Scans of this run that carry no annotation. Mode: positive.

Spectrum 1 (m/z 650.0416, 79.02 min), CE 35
> 50 %	263.322,271.155,379.440,408.242,437.063,482.377,519.468,561.602,589.483,631.056,632.015
15–50 %	248.235,264.101,295.210,319.353,361.302,363.338,400.080,405.010,424.813,433.276,450.026,462.395,465.794,475.080,476.148,477.306,486.344,495.562,525.588,533.317,588.443,591.379,594.512,617.417,632.701

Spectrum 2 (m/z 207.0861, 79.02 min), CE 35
> 50 %	151.065,188.989
15–50 %	88.895,128.899,133.010,145.068,147.012,176.042
4–15 %	108.947,111.017,149.040,161.076,163.033,164.977,175.020,177.055,178.939,192.053,197.915
≤ 4 %	80.988,83.053,84.893,98.941,107.023,119.027,121.081,123.026,137.134

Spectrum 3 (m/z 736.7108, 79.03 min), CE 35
> 50 %	461.246,491.491,519.253,605.264,679.360,718.879
15–50 %	271.033,316.926,351.399,373.248,385.474,386.079,397.325,412.244,419.380,427.252,434.149,490.208,493.069,556.660,578.785,585.202,587.424,600.493,609.794,616.132,633.794,678.526,682.310,687.690,692.320,700.680,704.541,718.137,719.916
4–15 %	554.390

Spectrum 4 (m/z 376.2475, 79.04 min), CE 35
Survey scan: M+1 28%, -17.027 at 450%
> 50 %	327.385
15–50 %	358.333
4–15 %	122.031,319.103,340.265,348.245,359.144
≤ 4 %	123.831,138.901,141.159,164.040,169.089,183.993,197.103,205.254,230.182,233.272,246.078,257.122,263.140,269.226,282.333,295.166,295.796,297.285,298.369,299.149,300.102,309.229,316.376,325.284,331.144,332.246,356.369,360.376,367.321

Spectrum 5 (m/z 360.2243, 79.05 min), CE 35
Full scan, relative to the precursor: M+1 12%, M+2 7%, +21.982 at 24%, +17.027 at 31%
> 50 %	341.424,342.319
4–15 %	177.041,190.139,192.221,245.051,246.243,260.109,286.185,304.293,314.354,315.296,343.059
≤ 4 %	108.965,115.932,133.086,147.140,169.088,175.006,178.080,180.863,206.163,231.284,236.025,242.248,253.124,259.115,270.251,272.107,274.029,284.232,287.354,288.798,311.363,316.021,329.223

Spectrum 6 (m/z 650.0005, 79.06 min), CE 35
> 50 %	631.359
15–50 %	271.034,372.144,387.246,393.333,399.918,467.417,511.066,513.337,515.271,517.250,545.300,551.632,553.222,558.567,574.480,593.506,603.255,632.294,640.911
4–15 %	275.203,304.002,313.321,329.129,335.038,374.452,431.148,476.000,501.156,519.225,532.339,539.392,546.236,607.109,613.292,614.085

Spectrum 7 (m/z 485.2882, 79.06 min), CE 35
> 50 %	408.981,467.377
15–50 %	197.047,253.069,276.979,324.953,351.246,355.326,362.918,412.985,425.240,427.047,441.273,443.313,452.436,457.252,476.805
4–15 %	176.974,181.035,211.004,234.941,265.223,283.134,284.351,294.910,339.176,366.971,385.322,393.181,393.798,397.267,411.254,435.298,437.992,455.180,468.026

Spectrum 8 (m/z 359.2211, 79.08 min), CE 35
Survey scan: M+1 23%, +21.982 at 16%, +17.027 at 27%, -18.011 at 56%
> 50 %	341.403,342.240
15–50 %	343.036
4–15 %	235.240,258.155,259.186,260.254,315.252,324.168,324.978
≤ 4 %	106.010,116.015,123.079,132.848,162.945,164.078,178.040,179.198,186.232,189.077,190.184,192.234,204.203,206.050,219.096,230.227,231.063,244.260,278.136,283.242,286.198,288.851,295.236,300.313,304.155,329.272

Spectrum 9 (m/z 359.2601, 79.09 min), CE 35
> 50 %	340.414,341.333
4–15 %	177.180,244.991,259.215,285.148,303.190,315.388,323.232
≤ 4 %	106.045,148.981,150.958,165.106,191.042,203.173,205.192,232.239,233.156,235.168,241.166,251.292,257.187,258.032,271.191,275.268,312.247,313.318,316.978,331.274,342.339

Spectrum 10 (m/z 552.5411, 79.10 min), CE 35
> 50 %	450.813,492.731,534.309,535.223
15–50 %	212.942,245.987,293.976,320.878,322.345,382.280,439.531,446.981,453.843,463.659,465.131,483.128,494.320,495.264,507.252,508.555,516.310,520.562
4–15 %	163.174,256.080,270.067,289.208,305.992,325.151,336.056,365.362,392.092,392.969,395.304,400.205,474.003,517.901

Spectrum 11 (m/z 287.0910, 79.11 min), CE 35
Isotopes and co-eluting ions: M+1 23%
> 50 %	202.940
≤ 4 %	200.995,215.023

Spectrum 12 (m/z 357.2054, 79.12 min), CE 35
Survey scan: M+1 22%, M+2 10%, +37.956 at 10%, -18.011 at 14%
> 50 %	339.278
15–50 %	338.414
4–15 %	165.052,176.972,191.079,202.814,283.138,311.272,314.767,327.211
≤ 4 %	108.990,120.990,137.097,147.107,151.154,153.065,168.181,175.135,183.001,197.013,209.085,215.215,229.211,233.099,247.135,251.247,255.308,263.295,269.145,292.943,295.090,296.680,297.323,301.246,325.310,329.203

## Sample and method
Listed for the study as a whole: Petroselinum crispum, blank sample
Acquired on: LTQ-FT (Thermo Fisher Scientific)
This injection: cultivar: Paramount; treatment: greenhouse grown, 15N labeled; tissue: shoot; organism: Petroselinum crispum
Study: LC-MS analysis of parsley
